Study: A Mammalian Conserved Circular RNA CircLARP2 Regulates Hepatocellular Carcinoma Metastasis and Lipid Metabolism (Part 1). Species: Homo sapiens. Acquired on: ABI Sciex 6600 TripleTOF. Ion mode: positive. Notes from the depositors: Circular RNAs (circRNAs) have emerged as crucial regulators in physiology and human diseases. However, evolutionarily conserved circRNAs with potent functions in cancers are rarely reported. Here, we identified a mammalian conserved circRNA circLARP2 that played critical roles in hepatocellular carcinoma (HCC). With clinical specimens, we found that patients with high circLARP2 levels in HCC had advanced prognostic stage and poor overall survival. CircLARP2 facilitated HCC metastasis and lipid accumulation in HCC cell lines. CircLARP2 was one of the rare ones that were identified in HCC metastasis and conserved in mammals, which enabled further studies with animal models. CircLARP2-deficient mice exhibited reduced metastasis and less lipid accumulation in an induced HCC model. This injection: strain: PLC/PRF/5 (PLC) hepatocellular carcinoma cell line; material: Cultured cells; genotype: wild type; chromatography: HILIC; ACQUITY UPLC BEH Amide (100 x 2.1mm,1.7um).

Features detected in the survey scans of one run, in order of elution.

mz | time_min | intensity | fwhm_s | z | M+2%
428.218 | 2.42 | 3.8e6 | 8 | - | -
446.420 | 2.42 | 3.6e6 | 8 | 1 | 4
429.226 | 2.42 | 3.6e6 | 8 | - | -
211.123 | 2.42 | 2.3e6 | 7 | 1 | -
309.326 | 2.43 | 5.5e6 | 8 | 1 | -
402.393 | 2.49 | 1.5e7 | 9 | 1 | 4
354.336 | 2.49 | 3.5e6 | 10 | 1 | -
288.921 | 2.50 | 2.4e6 | 53 | 1 | -
584.472 | 2.50 | 2.0e6 | 14 | 1 | -
676.454 | 2.52 | 1.8e6 | 16 | 1 | -
300.289 | 2.56 | 3.7e6 | 9 | 1 | -
512.336 | 2.58 | 2.3e6 | 12 | 1 | 9
319.190 | 2.59 | 2.0e6 | 11 | 1 | -
540.446 | 2.59 | 2.0e6 | 11 | 1 | -
415.042 | 2.61 | 1.1e7 | 7 | 1 | 58
387.267 | 2.61 | 1.1e7 | 8 | 1 | -
737.454 | 2.61 | 4.7e6 | 10 | 1 | 16
428.373 | 2.63 | 7.5e6 | 10 | 1 | 5
330.246 | 2.63 | 3.0e6 | 10 | 1 | 5
427.302 | 2.68 | 6.0e6 | 7 | 1 | 4
546.352 | 2.68 | 4.9e6 | 9 | 1 | 7
326.305 | 2.70 | 5.7e6 | 8 | 1 | -
348.287 | 2.72 | 2.0e6 | 6 | 1 | -
376.318 | 2.73 | 8.7e6 | 7 | 1 | 3
314.341 | 2.73 | 3.0e6 | 10 | 1 | -
489.260 | 2.75 | 3.7e6 | 8 | 1 | 5
413.282 | 2.75 | 3.0e6 | 10 | 1 | -
336.325 | 2.75 | 1.9e6 | 10 | 1 | -
550.386 | 2.77 | 7.0e6 | 9 | 1 | 6
381.242 | 2.77 | 3.2e6 | 8 | 1 | -
297.290 | 2.80 | 4.2e6 | 8 | 1 | -
298.346 | 2.80 | 2.7e6 | 9 | 1 | -
504.305 | 2.84 | 2.2e6 | 10 | 1 | -
482.323 | 2.91 | 1.0e7 | 11 | 1 | -
284.331 | 2.91 | 2.7e6 | 7 | 1 | -
392.312 | 2.91 | 2.2e6 | 9 | 1 | -
304.260 | 2.92 | 2.6e7 | 8 | 1 | -
265.252 | 2.92 | 1.8e7 | 8 | 1 | -
270.315 | 2.92 | 8.5e6 | 8 | 1 | -
247.241 | 2.92 | 8.3e6 | 9 | 1 | -
361.252 | 2.92 | 2.7e6 | 8 | 1 | -
722.524 | 2.92 | 2.5e6 | 7 | 1 | -
631.525 | 2.92 | 2.5e6 | 9 | 1 | 28
372.346 | 2.92 | 2.3e6 | 9 | 1 | -
240.232 | 2.92 | 2.1e6 | 8 | - | -
212.200 | 2.92 | 2.0e6 | 9 | - | -
508.340 | 2.92 | 1.8e6 | 9 | - | -
647.502 | 2.94 | 2.4e7 | 8 | 1 | 9
407.257 | 2.94 | 1.8e7 | 9 | 1 | 2
366.231 | 2.94 | 1.7e7 | 9 | 1 | -
582.523 | 2.94 | 1.2e7 | 6 | 2 | -
426.288 | 2.94 | 6.6e6 | 8 | 1 | -
441.888 | 2.94 | 6.1e6 | 7 | 2 | -
637.473 | 2.94 | 4.6e6 | 7 | 1 | 31
723.159 | 2.94 | 4.0e6 | 6 | 2 | -
691.582 | 2.94 | 1.9e6 | 7 | 1 | 24
321.765 | 2.94 | 1.8e6 | 6 | 2 | -
928.773 | 2.96 | 3.5e6 | 8 | 1 | 22
918.744 | 2.96 | 3.2e6 | 6 | 1 | 44
379.224 | 2.96 | 2.2e6 | 7 | - | -
585.532 | 2.96 | 2.0e6 | 8 | 1 | -
338.198 | 2.96 | 1.8e6 | 7 | - | -
665.466 | 2.97 | 2.8e6 | 6 | - | -
226.216 | 2.97 | 2.4e6 | 9 | - | -
696.507 | 3.01 | 3.9e6 | 7 | 1 | 11
397.292 | 3.04 | 2.9e7 | 7 | 1 | 3
313.273 | 3.04 | 2.3e6 | 10 | 1 | -
283.263 | 3.04 | 2.2e6 | 8 | 1 | -
508.375 | 3.06 | 1.5e7 | 10 | 1 | 5
353.265 | 3.06 | 7.3e6 | 7 | 1 | -
415.236 | 3.06 | 2.5e6 | 8 | 1 | -
408.308 | 3.07 | 3.7e6 | 7 | 1 | -
250.177 | 3.07 | 2.1e6 | 8 | 1 | -
228.195 | 3.09 | 3.5e6 | 9 | 1 | -
431.384 | 3.11 | 6.6e6 | 8 | 1 | 5
510.392 | 3.25 | 1.9e6 | 10 | 1 | 5
411.308 | 3.29 | 2.1e6 | 10 | 1 | -
466.329 | 3.30 | 6.4e6 | 11 | 1 | 4
431.384 | 3.38 | 6.0e6 | 10 | 1 | 4
228.196 | 3.39 | 2.2e6 | 10 | 1 | -
328.321 | 3.81 | 2.7e6 | 9 | 1 | -
552.402 | 4.00 | 1.9e6 | 11 | 1 | 7
284.294 | 4.16 | 1.2e7 | 10 | 1 | 2
310.310 | 4.29 | 5.2e6 | 8 | 1 | 2
332.292 | 4.29 | 2.8e6 | 8 | 1 | -
511.255 | 4.50 | 1.9e6 | 11 | - | -
558.436 | 4.52 | 1.3e7 | 11 | 1 | 11
381.297 | 4.52 | 8.1e6 | 11 | 1 | 3
443.267 | 4.54 | 3.3e6 | 10 | 1 | -
425.323 | 4.57 | 1.1e7 | 8 | 1 | 4
536.406 | 4.59 | 2.2e6 | 14 | 1 | -
485.503 | 4.61 | 4.2e6 | 10 | 1 | -
423.336 | 4.61 | 2.3e6 | 9 | 1 | -
358.307 | 4.61 | 2.2e6 | 6 | 1 | -
492.404 | 4.65 | 3.3e6 | 14 | 1 | -
336.325 | 4.66 | 1.8e6 | 9 | 1 | -
429.239 | 4.70 | 2.5e7 | 10 | 1 | 6
543.223 | 4.70 | 4.7e6 | 10 | 1 | -
256.263 | 4.70 | 1.8e6 | 17 | 1 | -
516.262 | 4.71 | 2.6e6 | 9 | 1 | -
209.080 | 4.73 | 6.6e6 | 10 | - | -
464.372 | 4.75 | 4.0e6 | 12 | - | -
279.158 | 4.75 | 3.8e6 | 10 | 1 | -
535.293 | 4.75 | 2.1e6 | 9 | 1 | -
288.921 | 4.77 | 3.3e6 | 190 | - | -
456.440 | 4.82 | 1.7e7 | 9 | 1 | 6
449.352 | 4.89 | 4.0e6 | 11 | 1 | 6
494.360 | 4.99 | 4.5e6 | 12 | 1 | 4
539.073 | 5.26 | 2.5e6 | 10 | 1 | 55
471.104 | 5.35 | 1.0e7 | 9 | 1 | 58
518.375 | 5.39 | 3.5e6 | 10 | 1 | 7
473.317 | 5.41 | 8.0e6 | 10 | 1 | 5
606.448 | 6.00 | 3.5e6 | 15 | 1 | 9
660.425 | 6.07 | 5.8e6 | 10 | 1 | 11
688.456 | 6.07 | 2.1e6 | 8 | 1 | 12
632.393 | 6.07 | 2.0e6 | 11 | 1 | 11
615.367 | 6.09 | 6.0e6 | 11 | 1 | 10
312.325 | 6.17 | 3.5e6 | 7 | 1 | -
385.273 | 6.21 | 5.7e6 | 11 | 1 | -
422.293 | 6.21 | 5.6e6 | 10 | 1 | -
268.263 | 6.21 | 3.5e6 | 7 | - | -
296.294 | 6.21 | 2.8e6 | 7 | 1 | -
490.281 | 6.21 | 2.5e6 | 9 | - | -
884.541 | 6.21 | 2.4e6 | 9 | 1 | 17
226.216 | 6.21 | 2.4e6 | 7 | - | -
487.332 | 6.21 | 2.2e6 | 6 | - | -
355.367 | 6.21 | 2.0e6 | 6 | - | -
1328.765 | 6.21 | 1.9e6 | 7 | 1 | 37
321.314 | 6.22 | 2.7e7 | 7 | 1 | 3
697.656 | 6.22 | 7.4e6 | 6 | 1 | 11
303.304 | 6.22 | 7.1e6 | 7 | 1 | -
759.627 | 6.22 | 6.0e6 | 7 | 1 | 13
282.278 | 6.22 | 5.2e6 | 9 | 1 | -
463.320 | 6.22 | 4.5e6 | 11 | 1 | -
254.247 | 6.22 | 2.5e6 | 7 | - | -
240.232 | 6.22 | 2.2e6 | 7 | - | -
482.351 | 6.24 | 2.5e6 | 9 | 1 | -
849.504 | 6.26 | 3.4e6 | 10 | 1 | -
867.515 | 6.26 | 2.5e6 | 9 | 1 | 19
722.532 | 6.26 | 2.5e6 | 9 | - | -
647.511 | 6.27 | 3.2e6 | 11 | 1 | -
889.497 | 6.27 | 2.7e6 | 12 | 1 | -
528.498 | 6.29 | 3.0e6 | 9 | 1 | -
586.467 | 6.45 | 4.8e6 | 8 | 1 | 12
513.535 | 6.47 | 3.2e6 | 10 | 1 | 7
650.474 | 6.52 | 2.4e6 | 12 | 1 | 10
673.526 | 6.54 | 5.3e6 | 9 | 1 | 11
360.323 | 6.54 | 2.2e6 | 7 | 1 | -
451.367 | 6.56 | 2.7e6 | 7 | 1 | -
484.471 | 6.58 | 2.8e7 | 8 | 1 | 7
934.638 | 6.59 | 7.9e6 | 7 | 1 | 19
962.669 | 6.61 | 1.2e7 | 6 | 1 | 20
955.567 | 6.61 | 9.0e6 | 8 | 1 | 24
939.593 | 6.61 | 7.6e6 | 7 | 1 | 21
676.490 | 6.76 | 4.3e6 | 12 | 1 | 8
566.453 | 6.77 | 2.6e6 | 11 | 1 | 7
484.472 | 6.79 | 1.4e7 | 9 | 1 | 6
344.294 | 6.85 | 6.5e6 | 8 | 1 | 3
615.367 | 7.06 | 4.2e6 | 32 | 1 | 12
660.425 | 7.06 | 3.0e6 | 32 | 1 | 14
661.527 | 7.08 | 5.2e6 | 9 | 1 | 9
776.578 | 7.15 | 1.6e7 | 9 | 1 | 13
798.561 | 7.15 | 3.2e6 | 10 | 1 | -
719.568 | 7.21 | 4.7e6 | 10 | 1 | 11
780.537 | 7.21 | 3.0e6 | 9 | 1 | 11
736.525 | 7.26 | 3.5e6 | 9 | 1 | 11
752.521 | 7.33 | 1.1e7 | 8 | 1 | 13
1372.793 | 7.35 | 4.4e6 | 8 | 1 | 36
687.542 | 7.35 | 2.9e6 | 10 | 1 | 10
597.487 | 7.35 | 2.9e6 | 8 | 1 | 10
1394.775 | 7.35 | 2.5e6 | 8 | 1 | 31
701.477 | 7.35 | 2.2e6 | 6 | 1 | -
636.495 | 7.35 | 2.1e6 | 10 | 1 | 13
691.537 | 7.40 | 3.4e6 | 9 | 1 | 9
734.532 | 7.45 | 2.0e6 | 9 | 1 | -
556.529 | 7.47 | 1.1e7 | 8 | 1 | 8
780.539 | 7.51 | 6.3e6 | 12 | 1 | 9
905.513 | 7.51 | 2.5e6 | 11 | 1 | 17
623.502 | 7.52 | 5.8e6 | 12 | 1 | 12
512.466 | 7.52 | 1.8e6 | 11 | - | -
634.479 | 7.58 | 6.8e6 | 9 | 1 | -
662.510 | 7.58 | 4.4e6 | 11 | 1 | 13
690.505 | 7.58 | 4.2e6 | 17 | - | -
608.464 | 7.60 | 1.1e7 | 8 | 1 | 8
1018.626 | 7.60 | 5.1e6 | 8 | 1 | 20
739.534 | 7.60 | 4.1e6 | 8 | 1 | 10
996.644 | 7.60 | 2.8e6 | 8 | 1 | 25
717.553 | 7.61 | 2.1e7 | 7 | 1 | 12
1394.749 | 7.61 | 3.3e6 | 7 | 1 | 33
1378.780 | 7.63 | 2.7e7 | 7 | 1 | 33
1338.787 | 7.63 | 5.3e6 | 7 | 1 | 29
712.526 | 7.63 | 5.3e6 | 7 | 1 | 11
1373.824 | 7.63 | 4.7e6 | 7 | 1 | -
1401.856 | 7.63 | 4.1e6 | 7 | 1 | 34
1400.761 | 7.63 | 3.6e6 | 8 | 1 | 29
339.289 | 7.65 | 9.9e6 | 11 | 1 | -
806.553 | 7.65 | 3.8e6 | 17 | 1 | -
866.588 | 7.65 | 3.0e6 | 16 | 1 | 23
838.557 | 7.65 | 2.6e6 | 18 | - | -
844.515 | 7.65 | 2.5e6 | 18 | 1 | 11
